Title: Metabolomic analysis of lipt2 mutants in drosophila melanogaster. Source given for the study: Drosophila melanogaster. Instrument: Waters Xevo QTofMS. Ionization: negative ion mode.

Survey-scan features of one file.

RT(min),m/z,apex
12.12,119.034,4.9e1
12.28,415.162,1.8e2
12.28,391.112,4.5e1
12.29,401.146,1.2e2
12.29,391.117,5.9e1
12.33,142.974,2.9e1
12.39,128.960,2.2e1
12.47,217.002,3.4e1
12.53,129.095,1.9e1
12.55,142.015,1.9e1
12.67,182.992,1.7e1
12.70,226.143,1.3e2
12.70,73.029,5.2e1
12.71,226.145,1.3e2
12.72,273.053,1.3e2
12.72,142.974,3.5e1
12.72,218.989,2.7e1
12.72,156.101,1.8e1
12.79,142.022,2.1e1
12.81,435.109,1.3e2
12.91,217.001,2.2e1
12.93,266.996,2.3e1
12.97,475.216,3.1e1
13.00,185.120,8.3e1
13.02,240.156,1.7e1
13.05,209.081,2.7e1
13.09,217.004,2.3e1
13.13,267.100,1.5e2
13.13,128.958,1.6e1
13.28,141.092,2.5e1
13.33,143.106,7.2e1
13.40,142.975,4.3e1
13.41,119.035,5.3e1
13.42,253.148,3.8e1
13.51,177.092,2.3e1
13.55,182.992,1.7e1
13.58,156.991,1.0e2
13.73,187.134,1.6e3
13.73,269.143,2.7e1
13.73,130.945,1.8e1
